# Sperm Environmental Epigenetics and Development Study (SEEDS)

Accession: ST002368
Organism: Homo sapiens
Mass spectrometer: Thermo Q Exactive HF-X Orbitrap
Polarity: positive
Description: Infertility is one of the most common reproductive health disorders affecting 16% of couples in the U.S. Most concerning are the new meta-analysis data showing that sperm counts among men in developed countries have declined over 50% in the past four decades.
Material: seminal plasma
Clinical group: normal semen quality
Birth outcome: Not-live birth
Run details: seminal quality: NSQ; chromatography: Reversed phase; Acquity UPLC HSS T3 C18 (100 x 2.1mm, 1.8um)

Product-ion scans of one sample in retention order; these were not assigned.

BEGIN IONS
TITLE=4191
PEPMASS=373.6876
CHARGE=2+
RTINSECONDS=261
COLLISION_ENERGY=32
648.296 4
647.302 19
533.276 4
532.274 17
433.203 4
416.174 3
403.232 2
373.687 8
287.137 2
286.149 7
259.092 2
251.114 2
241.130 3
239.150 4
215.104 4
187.107 7
129.102 3
115.087 4
112.087 4
84.044 3
73.084 3
72.081 100
70.066 5
55.055 9
END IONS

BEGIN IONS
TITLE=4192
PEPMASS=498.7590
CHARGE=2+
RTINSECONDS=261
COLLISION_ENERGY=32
799.382 9
798.370 23
703.328 8
694.819 7
669.324 8
661.322 5
622.297 5
621.957 6
616.292 7
532.273 5
498.759 100
449.724 5
449.229 16
399.697 9
335.172 6
306.147 5
267.109 5
229.119 7
201.124 7
199.145 15
195.079 8
187.070 17
171.149 48
170.046 9
159.076 5
156.077 35
147.078 14
130.050 42
129.103 20
110.072 49
102.055 17
101.071 6
84.081 39
84.044 49
72.081 83
70.065 27
END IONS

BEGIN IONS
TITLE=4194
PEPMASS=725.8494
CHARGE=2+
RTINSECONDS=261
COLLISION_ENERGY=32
1313.618 2
1256.600 2
1143.514 3
928.398 2
725.845 100
717.317 4
716.817 7
716.311 11
715.853 3
715.328 5
708.298 2
707.793 4
707.296 5
698.780 4
698.285 6
690.272 2
689.768 4
689.274 7
680.764 4
680.278 5
672.807 3
671.285 4
657.308 2
653.292 2
632.298 4
574.777 2
452.234 2
451.224 3
308.174 3
290.160 5
195.088 11
167.092 3
147.077 2
130.050 3
129.103 3
110.071 20
END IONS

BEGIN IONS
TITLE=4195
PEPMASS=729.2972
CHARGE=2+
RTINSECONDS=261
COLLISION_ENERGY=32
721.279 42
720.793 100
720.316 32
712.289 17
711.789 26
707.805 10
707.308 16
703.282 13
702.798 12
698.788 11
698.297 18
692.288 9
691.325 8
689.800 7
689.282 11
678.284 10
677.789 10
677.276 22
676.799 12
676.303 18
668.284 10
636.768 13
627.764 13
614.260 11
613.760 13
579.249 16
578.762 7
576.315 12
477.246 22
459.232 8
390.209 9
297.074 8
226.123 8
129.102 15
112.087 9
101.071 8
END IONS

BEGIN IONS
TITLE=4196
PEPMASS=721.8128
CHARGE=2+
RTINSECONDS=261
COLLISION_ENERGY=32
751.313 1
721.816 100
713.303 13
712.811 22
706.813 1
704.798 1
704.298 4
703.810 3
698.295 1
697.800 2
691.321 2
678.298 2
674.310 2
669.799 2
669.291 5
660.782 2
660.291 3
639.273 2
629.281 4
628.782 9
620.275 3
619.777 4
611.266 2
605.259 1
576.299 3
571.777 2
571.267 5
556.260 2
548.220 3
518.752 1
497.738 1
477.227 2
129.103 3
112.087 1
110.072 1
101.071 1
END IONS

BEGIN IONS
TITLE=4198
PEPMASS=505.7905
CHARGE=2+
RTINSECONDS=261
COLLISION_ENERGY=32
771.449 5
657.402 2
570.371 3
505.791 100
497.285 2
496.786 3
457.266 3
448.759 1
448.259 5
443.279 1
442.278 9
434.765 2
434.261 5
392.218 1
391.717 4
386.227 5
297.154 1
279.145 2
240.134 6
229.155 2
222.124 5
216.134 3
214.125 4
198.125 2
197.103 5
168.113 2
141.102 3
139.087 3
130.106 2
129.102 58
116.071 15
112.088 3
86.096 3
84.081 26
84.045 2
70.065 7
END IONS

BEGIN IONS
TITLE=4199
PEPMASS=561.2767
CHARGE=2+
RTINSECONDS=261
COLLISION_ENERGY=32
862.384 15
561.281 100
552.761 19
552.276 7
496.229 12
495.727 19
432.198 6
431.699 14
422.694 7
405.200 15
358.668 5
354.165 6
324.158 8
302.787 6
272.253 5
268.143 14
243.135 14
242.149 10
201.130 5
197.128 10
129.103 10
129.068 6
110.072 29
102.054 5
101.071 28
86.097 15
84.081 7
84.045 35
END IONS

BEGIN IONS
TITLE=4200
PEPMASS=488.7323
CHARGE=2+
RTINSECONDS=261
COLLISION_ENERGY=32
853.396 8
755.340 7
754.337 30
576.314 17
488.735 7
482.866 11
482.534 10
482.199 23
481.866 16
477.244 18
476.193 8
448.240 9
422.215 8
383.156 13
372.193 13
355.162 50
337.155 16
284.089 11
240.136 17
239.150 12
226.119 11
222.125 8
187.110 9
181.060 12
159.077 8
141.067 8
129.103 50
110.072 12
106.050 56
102.055 21
101.071 15
86.097 8
84.081 30
84.045 41
72.081 100
70.065 13
END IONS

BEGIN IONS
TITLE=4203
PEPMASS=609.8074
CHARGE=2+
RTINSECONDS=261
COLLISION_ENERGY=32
947.482 3
930.460 2
820.429 2
819.431 7
692.349 3
691.336 11
609.809 100
601.792 3
601.296 8
600.809 3
577.314 1
576.310 8
552.802 3
552.291 5
489.278 2
477.241 6
474.246 2
465.741 4
465.241 3
390.211 2
372.196 1
355.162 4
272.123 3
262.153 1
245.126 2
244.129 4
240.135 4
239.150 4
227.105 2
226.120 4
216.099 2
187.108 2
173.056 3
145.060 1
129.102 11
101.071 7
END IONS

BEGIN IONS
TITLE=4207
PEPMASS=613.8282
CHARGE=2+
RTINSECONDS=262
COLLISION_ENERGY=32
987.525 2
895.510 2
873.479 1
867.514 2
786.448 2
782.427 2
659.353 1
658.354 7
613.829 100
605.320 2
604.824 3
569.307 1
549.805 1
549.308 2
540.300 1
496.789 1
494.266 3
434.261 2
423.201 1
332.146 6
279.145 2
240.134 3
235.092 3
222.124 3
216.135 2
214.128 2
198.125 1
197.104 2
185.092 3
168.114 1
157.096 2
148.061 1
141.102 2
139.086 1
129.102 27
112.088 1
END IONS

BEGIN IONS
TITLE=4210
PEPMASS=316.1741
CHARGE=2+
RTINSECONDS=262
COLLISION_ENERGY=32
533.275 6
532.272 29
514.263 4
404.234 6
403.230 43
386.211 2
385.221 3
316.174 6
304.162 3
287.134 8
274.186 9
256.179 3
239.150 6
229.119 10
202.128 2
201.123 26
183.113 8
175.118 5
158.093 3
115.086 4
112.087 4
102.055 7
84.044 3
73.085 4
72.081 100
70.065 6
55.055 9
END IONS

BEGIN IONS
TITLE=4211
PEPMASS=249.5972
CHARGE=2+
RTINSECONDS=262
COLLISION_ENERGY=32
369.144 6
325.117 3
249.597 39
242.081 3
240.592 5
227.096 18
226.595 100
213.098 2
212.597 10
203.592 3
199.571 2
190.566 3
184.584 6
177.067 3
176.568 17
175.579 3
171.078 9
167.563 9
163.063 11
162.073 5
154.058 15
153.068 2
121.544 3
102.055 4
84.044 13
72.081 6
END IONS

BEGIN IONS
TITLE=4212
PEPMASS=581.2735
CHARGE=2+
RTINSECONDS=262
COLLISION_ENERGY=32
1015.470 9
975.476 10
928.440 15
829.389 7
742.374 8
704.359 15
581.273 21
576.300 13
572.267 7
488.241 14
355.161 15
337.150 7
272.124 11
244.130 12
240.134 15
239.150 13
234.108 71
226.119 13
217.082 21
216.098 9
199.071 10
187.072 37
173.056 8
170.045 8
159.077 54
147.077 100
145.061 9
141.066 44
130.050 63
129.102 31
124.039 14
102.055 26
101.071 18
96.044 8
84.081 20
84.044 38
END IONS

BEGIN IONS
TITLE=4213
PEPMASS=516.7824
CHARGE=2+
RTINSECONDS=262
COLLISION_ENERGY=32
1010.560 3
928.430 3
847.407 4
829.368 3
742.375 2
643.311 4
576.298 2
516.783 100
508.263 4
468.756 2
468.253 5
464.725 2
450.727 12
448.238 3
424.213 4
402.711 2
355.161 3
337.152 2
272.124 2
244.130 2
240.133 5
239.152 3
226.119 3
187.072 8
159.077 12
145.061 2
141.066 10
129.103 14
124.039 2
116.070 4
106.050 9
102.055 4
101.071 2
84.081 5
84.045 4
72.081 12
END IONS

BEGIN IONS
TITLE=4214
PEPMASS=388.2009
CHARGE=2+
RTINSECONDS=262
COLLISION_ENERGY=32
545.298 6
371.193 17
370.209 99
354.166 16
353.183 16
336.163 2
325.187 3
308.164 6
260.165 3
257.123 20
243.135 23
242.150 8
240.098 100
239.115 29
231.100 3
223.071 7
212.103 25
211.119 25
203.104 5
197.129 11
195.077 11
167.083 4
146.093 13
132.102 28
129.066 50
128.082 24
101.071 12
86.097 15
84.045 34
83.061 11
74.061 4
END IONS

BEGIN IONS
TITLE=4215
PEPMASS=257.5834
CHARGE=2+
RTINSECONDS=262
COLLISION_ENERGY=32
385.117 12
369.086 9
367.107 19
341.091 23
340.102 14
339.111 49
322.086 22
267.056 6
257.582 10
240.045 15
235.083 7
234.581 50
234.084 8
225.577 7
220.584 19
206.080 20
205.578 88
199.016 12
185.046 18
184.554 16
171.551 10
171.049 81
170.553 7
170.059 13
162.044 18
158.986 7
148.061 7
146.093 7
130.051 15
129.066 9
102.055 68
85.029 6
84.044 100
83.049 6
72.081 60
55.055 6
END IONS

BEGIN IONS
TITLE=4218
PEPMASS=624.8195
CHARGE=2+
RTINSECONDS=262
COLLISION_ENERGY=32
1226.662 1
872.474 1
782.435 1
759.383 1
663.306 1
624.820 100
616.805 2
616.308 4
615.816 3
609.806 1
607.308 1
560.798 4
560.298 9
551.786 1
551.295 1
467.212 1
354.121 2
332.145 1
240.134 1
222.124 1
156.222 1
156.188 1
129.102 5
END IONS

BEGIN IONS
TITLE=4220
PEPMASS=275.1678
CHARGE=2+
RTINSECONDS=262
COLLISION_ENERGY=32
275.169 85
266.163 19
252.667 20
252.164 100
244.677 7
243.659 26
243.160 67
234.650 7
234.155 14
171.412 7
129.103 8
123.182 7
110.071 20
87.010 6
84.081 11
82.156 6
74.706 6
END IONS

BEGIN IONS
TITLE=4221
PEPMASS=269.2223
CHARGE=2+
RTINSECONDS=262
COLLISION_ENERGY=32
480.383 6
409.307 22
391.293 11
370.800 4
367.617 4
347.120 12
319.225 4
301.214 5
269.221 90
261.211 24
260.771 8
260.710 100
260.216 14
252.206 12
251.703 38
251.202 7
242.699 9
224.140 6
223.176 9
214.170 9
211.146 5
179.119 5
165.134 9
151.115 4
141.102 38
136.076 8
130.050 7
112.112 34
102.055 15
98.097 6
84.081 55
84.045 16
70.065 5
58.065 23
55.196 4
END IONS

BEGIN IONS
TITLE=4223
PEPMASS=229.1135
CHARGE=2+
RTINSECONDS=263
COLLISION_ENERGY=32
310.152 11
292.140 9
235.119 15
223.082 11
213.099 21
207.125 4
195.088 2
166.061 7
121.084 7
120.081 100
116.071 5
110.071 12
103.055 4
86.097 3
72.081 6
70.065 6
END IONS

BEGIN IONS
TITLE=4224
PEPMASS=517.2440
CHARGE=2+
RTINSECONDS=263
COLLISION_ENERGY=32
1011.552 12
1010.573 22
847.415 19
829.369 21
742.382 13
643.304 14
576.300 11
508.773 19
508.264 36
507.779 12
468.756 16
468.258 38
451.227 20
450.723 55
448.242 14
445.252 12
402.709 20
355.164 18
272.124 11
244.129 12
240.133 32
239.151 14
226.119 14
222.123 11
187.072 48
159.077 73
141.066 52
129.103 100
124.039 15
116.071 36
106.050 48
102.055 27
101.071 13
84.081 54
84.045 27
72.081 78
END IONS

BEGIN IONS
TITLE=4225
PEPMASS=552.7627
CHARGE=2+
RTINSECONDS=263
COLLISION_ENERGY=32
940.420 13
853.404 18
754.336 14
704.355 16
691.322 17
576.300 25
543.766 10
511.209 15
465.737 9
465.246 9
383.155 12
355.161 57
337.152 16
240.135 19
239.153 19
237.131 14
234.108 62
227.068 10
226.121 14
222.125 16
217.082 21
216.098 14
199.071 14
187.109 9
181.060 11
157.098 14
147.077 97
136.076 10
130.050 67
129.102 100
129.068 11
110.071 30
102.055 20
101.071 41
84.081 48
84.045 72
END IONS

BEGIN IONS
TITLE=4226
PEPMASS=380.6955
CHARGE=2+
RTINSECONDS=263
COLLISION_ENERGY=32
390.309 38
302.764 35
281.217 38
207.054 31
203.389 32
129.102 77
97.468 32
84.081 72
72.081 100
67.388 35
END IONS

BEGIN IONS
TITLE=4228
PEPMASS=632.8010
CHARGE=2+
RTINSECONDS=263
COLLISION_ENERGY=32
1226.655 1
632.802 100
624.782 1
624.293 8
623.797 12
618.292 5
617.797 9
615.285 2
614.796 2
609.287 4
608.792 7
602.796 2
600.283 1
599.791 2
594.279 1
593.781 2
568.779 3
568.281 6
559.769 2
559.268 1
553.774 2
553.275 4
544.766 3
544.269 4
538.768 1
538.269 3
535.759 2
535.265 2
529.763 1
529.263 2
466.175 1
447.212 1
371.208 1
326.143 1
240.136 1
129.102 5
END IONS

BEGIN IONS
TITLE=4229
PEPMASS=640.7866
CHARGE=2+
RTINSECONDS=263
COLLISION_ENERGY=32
640.788 100
632.282 26
631.783 54
631.281 9
626.279 11
625.782 26
625.281 21
623.272 8
622.776 16
617.272 11
616.776 26
616.276 16
610.274 7
607.770 9
589.277 8
588.783 10
574.272 15
573.776 22
573.273 6
565.270 11
564.770 12
559.271 8
558.771 18
552.254 6
549.766 6
543.247 6
537.255 6
439.206 8
425.119 6
372.193 7
371.207 11
312.063 9
240.135 9
222.124 6
197.103 7
129.102 28
END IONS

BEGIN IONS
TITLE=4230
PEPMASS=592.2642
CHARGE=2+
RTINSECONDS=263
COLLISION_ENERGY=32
998.458 2
997.461 5
980.436 2
882.433 3
851.367 4
726.347 4
598.278 3
592.265 100
583.755 4
583.268 4
574.761 2
550.259 4
499.730 6
499.232 15
490.724 2
478.280 3
470.195 3
442.219 2
441.719 7
355.160 7
324.165 3
324.080 5
256.090 5
234.108 4
217.083 2
187.072 6
159.077 12
147.076 11
141.066 11
130.050 10
129.102 4
124.039 4
102.055 7
101.071 3
96.044 2
84.044 9
END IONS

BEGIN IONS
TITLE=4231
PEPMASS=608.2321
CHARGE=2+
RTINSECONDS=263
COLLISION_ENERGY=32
608.229 100
599.724 28
599.229 36
590.726 15
585.727 8
557.719 9
557.221 23
556.719 52
556.229 9
547.719 9
535.712 12
535.214 34
534.724 39
526.195 10
520.216 8
519.717 11
515.199 17
506.193 9
499.198 9
477.690 10
457.686 19
442.169 10
406.168 10
398.667 10
311.082 8
234.109 26
187.071 16
159.078 20
147.077 34
141.066 21
130.050 27
129.102 14
102.055 14
101.071 18
84.080 12
84.044 25
END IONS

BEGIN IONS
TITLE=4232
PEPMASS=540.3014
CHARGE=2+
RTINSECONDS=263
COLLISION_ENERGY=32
841.459 2
840.467 4
639.389 2
540.302 100
531.798 11
531.297 20
526.806 3
526.302 9
517.800 7
517.300 14
511.296 2
496.788 2
484.266 2
483.759 5
483.298 2
448.259 2
434.261 5
391.715 3
354.180 2
279.143 2
240.135 7
222.124 5
214.126 3
197.103 3
171.114 2
157.097 3
141.102 2
139.086 3
130.106 2
129.102 40
115.087 3
112.088 3
110.072 2
86.096 2
84.081 19
84.045 2
END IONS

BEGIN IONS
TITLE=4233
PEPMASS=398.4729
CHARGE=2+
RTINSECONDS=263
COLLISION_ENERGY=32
589.336 7
532.797 12
455.593 12
455.259 28
454.928 37
449.249 14
417.249 7
416.911 9
251.149 8
229.117 8
223.109 13
202.127 9
201.123 100
197.104 9
195.114 8
186.086 6
183.112 10
158.093 11
156.103 10
156.076 38
141.102 14
141.066 9
136.076 8
130.105 8
130.051 8
129.103 72
110.072 98
102.055 6
88.039 27
87.055 9
87.027 6
86.096 57
84.081 53
84.044 15
70.065 40
70.029 9
END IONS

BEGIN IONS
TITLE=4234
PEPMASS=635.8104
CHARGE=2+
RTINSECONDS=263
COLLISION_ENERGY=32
635.810 100
627.794 4
627.295 15
626.794 14
626.307 5
625.809 5
621.303 2
620.808 5
618.277 4
617.778 5
617.293 2
616.801 2
614.804 1
612.286 2
611.789 3
609.268 2
608.777 3
603.277 1
602.769 2
600.266 2
599.764 3
593.767 3
585.255 1
584.763 2
571.790 7
571.290 14
562.776 5
562.271 5
556.792 1
556.284 4
553.768 2
553.264 3
371.206 1
240.134 1
222.125 2
129.102 4
END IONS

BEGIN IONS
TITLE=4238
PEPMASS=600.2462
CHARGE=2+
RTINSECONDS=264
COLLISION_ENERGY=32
749.343 3
748.862 7
600.246 100
593.942 6
592.237 4
591.739 11
591.240 11
583.225 3
582.722 6
545.253 5
507.713 11
507.215 27
498.696 7
498.206 4
489.695 4
450.198 7
449.702 25
441.188 10
434.164 5
376.659 4
301.130 11
284.099 4
234.107 5
228.113 3
166.060 4
159.076 5
147.076 5
141.065 6
136.077 4
130.049 4
129.103 6
110.071 30
102.054 4
101.071 4
84.080 6
84.045 9
END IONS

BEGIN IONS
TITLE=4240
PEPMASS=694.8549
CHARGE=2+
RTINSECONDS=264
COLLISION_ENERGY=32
885.381 14
884.880 34
884.384 39
694.853 32
686.347 50
685.850 100
677.346 20
676.846 32
668.340 55
667.839 94
659.339 29
658.835 48
658.356 14
653.336 30
652.833 65
647.324 10
646.840 20
634.836 13
627.954 7
626.327 37
625.828 64
614.323 12
613.835 29
590.594 8
590.259 15
589.941 16
332.148 17
296.195 11
235.094 9
201.123 11
185.093 8
183.113 10
173.129 8
157.098 9
129.102 34
110.073 13
END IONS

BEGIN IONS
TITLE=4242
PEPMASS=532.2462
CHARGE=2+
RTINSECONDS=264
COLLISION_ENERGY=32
682.881 9
671.834 10
551.323 12
524.245 9
523.744 100
523.249 18
522.767 16
518.283 13
517.753 30
517.244 11
514.742 29
508.737 23
508.237 10
490.223 9
481.710 9
481.215 16
475.225 26
466.215 17
442.278 28
371.203 11
312.068 11
294.054 10
240.135 21
223.108 16
222.123 11
201.124 26
197.103 15
156.077 17
136.077 11
129.102 92
116.071 19
112.087 23
110.072 76
86.096 23
84.081 59
84.044 17
END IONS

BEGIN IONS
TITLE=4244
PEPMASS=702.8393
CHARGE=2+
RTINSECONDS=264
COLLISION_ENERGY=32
1038.523 5
903.908 14
903.407 31
902.908 37
854.391 6
853.875 11
853.386 15
795.868 6
697.305 5
696.975 8
696.646 13
648.632 9
648.296 16
647.961 19
646.316 7
645.813 10
642.289 5
400.198 13
302.131 10
301.129 69
293.114 5
292.132 5
284.102 25
273.135 15
253.094 7
237.136 6
228.113 18
215.105 5
209.140 14
182.082 5
166.061 16
164.117 7
136.075 20
129.103 6
111.075 4
110.071 100
END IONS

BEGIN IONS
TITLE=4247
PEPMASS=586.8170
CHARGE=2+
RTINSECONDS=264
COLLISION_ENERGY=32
771.462 10
710.997 11
710.639 16
578.313 60
577.813 96
569.302 17
568.809 39
560.303 54
559.801 100
551.297 26
550.794 45
545.299 40
544.795 70
539.300 16
538.795 27
526.799 10
523.794 9
518.290 43
517.794 96
506.292 13
505.787 33
442.270 11
240.134 11
210.116 9
192.101 9
187.144 36
136.075 9
130.050 8
129.102 79
116.070 29
112.088 12
110.072 39
101.072 14
86.097 16
84.081 43
84.045 15
END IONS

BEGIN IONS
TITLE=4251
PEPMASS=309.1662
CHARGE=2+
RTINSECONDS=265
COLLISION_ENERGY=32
519.259 7
518.427 2
518.255 32
404.227 8
403.230 32
389.215 4
304.158 3
294.921 3
287.135 9
274.187 12
256.177 2
239.151 4
218.868 3
215.104 7
187.108 15
175.121 5
169.097 4
153.103 5
142.085 2
115.086 3
112.088 3
84.081 4
84.045 3
73.085 4
72.081 100
70.066 5
55.054 9
END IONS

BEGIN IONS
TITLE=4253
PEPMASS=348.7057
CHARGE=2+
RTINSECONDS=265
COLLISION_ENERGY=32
584.321 5
583.317 23
565.311 3
468.293 6
455.229 3
437.211 5
409.218 4
397.256 3
348.706 24
340.203 3
339.699 5
292.163 3
284.171 12
266.160 7
251.151 4
229.120 5
223.154 2
164.082 3
156.077 8
147.113 5
130.086 3
129.102 5
110.071 43
87.100 3
86.096 100
84.081 6
72.081 2
END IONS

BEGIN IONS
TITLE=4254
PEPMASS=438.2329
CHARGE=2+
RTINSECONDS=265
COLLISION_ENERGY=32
550.276 3
549.774 5
540.772 2
438.233 100
432.873 4
431.891 3
429.223 3
421.206 3
420.868 3
416.220 3
411.214 2
382.194 5
381.691 20
359.682 2
323.689 2
323.187 9
318.178 3
266.646 3
258.664 4
231.098 3
203.102 6
202.125 2
140.071 3
130.050 3
129.102 6
115.087 4
110.071 4
105.066 6
102.055 5
101.071 4
90.055 4
86.097 5
84.081 7
84.045 13
74.060 10
70.065 7
END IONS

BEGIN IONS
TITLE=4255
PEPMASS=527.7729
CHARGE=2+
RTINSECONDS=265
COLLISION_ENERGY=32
602.275 7
599.606 4
599.271 5
527.768 18
522.987 11
522.739 11
515.986 5
486.728 5
486.471 10
486.231 9
482.216 5
302.132 6
301.130 38
284.100 13
273.136 11
253.091 8
247.109 5
237.135 7
228.113 13
215.105 5
209.141 11
182.081 15
166.061 14
165.055 12
164.118 6
136.076 59
119.049 8
111.075 5
110.071 100
101.071 6
91.055 6
88.039 6
87.055 5
84.081 6
84.045 26
83.060 6
END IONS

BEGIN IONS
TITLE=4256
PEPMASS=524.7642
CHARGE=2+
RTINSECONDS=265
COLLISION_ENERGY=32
1010.571 2
524.764 100
516.762 2
516.254 9
515.758 10
510.255 6
509.761 13
507.248 2
501.245 3
500.750 2
467.730 4
467.228 4
466.179 2
458.229 3
444.719 2
443.216 2
437.201 2
436.855 2
412.160 4
409.150 2
402.182 2
401.681 2
387.686 2
387.175 2
374.674 4
365.671 2
355.141 2
326.148 4
310.139 2
278.082 2
237.126 3
136.073 4
129.102 6
112.087 3
110.071 13
84.081 5
END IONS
